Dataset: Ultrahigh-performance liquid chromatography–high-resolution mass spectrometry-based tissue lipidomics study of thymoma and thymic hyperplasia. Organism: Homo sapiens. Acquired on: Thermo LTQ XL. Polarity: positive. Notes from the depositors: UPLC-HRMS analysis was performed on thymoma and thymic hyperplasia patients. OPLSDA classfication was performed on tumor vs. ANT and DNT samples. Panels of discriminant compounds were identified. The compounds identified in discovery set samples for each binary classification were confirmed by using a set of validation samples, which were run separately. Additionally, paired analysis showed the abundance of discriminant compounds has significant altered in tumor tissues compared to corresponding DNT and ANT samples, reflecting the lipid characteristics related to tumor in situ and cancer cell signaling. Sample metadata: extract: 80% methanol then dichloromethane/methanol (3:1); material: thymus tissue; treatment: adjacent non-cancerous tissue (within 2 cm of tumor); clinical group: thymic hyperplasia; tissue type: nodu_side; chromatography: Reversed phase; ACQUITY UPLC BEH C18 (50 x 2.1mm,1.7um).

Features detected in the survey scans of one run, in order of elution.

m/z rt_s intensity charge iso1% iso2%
581.501 61 7.4e4 1 26 -
350.326 61 7.0e4 1 14 -
619.498 61 2.6e4 - - -
777.543 61 2.5e4 - - -
672.524 61 2.5e4 1 36 -
661.544 61 2.4e4 1 30 -
554.175 61 1.8e4 - - -
755.528 61 1.7e4 2 85 -
384.336 61 1.6e4 - - -
734.018 61 1.3e4 - - -
506.358 61 1.1e4 - - -
526.314 62 9.2e4 1 21 -
232.173 62 7.3e4 - - -
199.961 62 1.6e4 - - -
371.363 62 1.1e4 - - -
314.342 63 4.6e4 - - -
376.318 63 4.5e4 1 15 -
408.293 63 3.9e4 1 18 -
628.498 63 2.6e4 1 31 -
508.375 63 2.2e4 1 25 -
711.503 63 2.1e4 2 78 -
456.289 63 2.0e4 1 29 -
382.440 63 1.7e4 - - -
547.518 63 1.7e4 - - -
306.300 63 1.2e4 - - -
280.285 63 1.1e4 - - -
280.270 64 7.3e4 1 19 -
464.313 64 6.2e4 1 16 -
280.257 64 5.9e4 - - -
102.091 64 4.0e4 - - -
584.472 64 3.9e4 1 19 -
482.360 64 3.8e4 1 18 -
689.491 64 2.0e4 2 75 -
294.280 64 1.9e4 - - -
412.378 64 1.7e4 - - -
645.465 64 1.6e4 - - -
667.979 64 1.4e4 - - -
442.346 64 1.2e4 - - -
125.107 64 1.1e4 - - -
187.126 64 1.1e4 - - -
237.092 65 7.4e4 - - -
171.149 65 4.6e4 - - -
540.446 65 3.4e4 1 25 -
623.451 65 1.6e4 - - -
454.388 65 1.5e4 - - -
733.516 65 1.4e4 - - -
268.264 65 1.3e4 - - -
125.986 66 1.1e4 - - -
568.426 67 5.0e4 1 43 -
273.291 67 4.2e4 - - -
496.419 67 2.8e4 1 28 -
408.368 67 1.9e4 - - -
382.331 67 1.8e4 - - -
565.403 68 6.3e4 - - -
452.394 68 2.6e4 1 31 -
278.246 68 2.4e4 - - -
199.967 68 1.8e4 - - -
372.347 68 1.5e4 - - -
584.421 68 1.4e4 - - -
862.786 69 1.6e4 2 81 -
282.290 70 6.5e4 1 28 -
679.518 70 5.1e4 - - -
198.092 70 4.4e4 - - -
937.753 70 4.4e4 - - -
563.601 70 3.6e4 1 54 -
902.768 70 3.0e4 1 82 70
133.097 70 2.6e4 - - -
722.152 70 2.1e4 2 103 -
724.143 70 1.7e4 - - -
241.031 70 1.6e4 - - -
583.413 70 1.6e4 - - -
247.235 70 1.6e4 - - -
710.653 70 1.5e4 - - -
338.329 70 1.4e4 - - -
863.303 70 1.2e4 - - -
912.795 70 5.9e4 1 74 -
637.473 70 3.1e4 1 34 40
327.337 70 3.0e4 - - -
865.314 70 1.9e4 - - -
707.622 70 1.9e4 - - -
470.373 70 1.7e4 - - -
398.435 70 1.5e4 - - -
446.370 70 1.4e4 - - -
696.572 70 1.2e4 - - -
715.171 71 9.9e4 2 122 -
928.774 71 9.5e4 1 56 17
575.036 71 8.6e4 2 43 -
631.525 71 7.8e4 1 46 -
855.806 71 6.1e4 2 130 -
856.319 71 5.7e4 - - -
140.890 71 3.3e4 - - -
549.410 71 3.1e4 - - -
441.888 71 3.0e4 2 68 -
199.959 71 2.4e4 - - -
273.494 71 2.1e4 - - -
693.570 71 1.9e4 - - -
1047.733 71 1.7e4 - - -
532.227 71 1.7e4 - - -
507.311 71 1.7e4 - - -
715.490 71 1.7e4 - - -
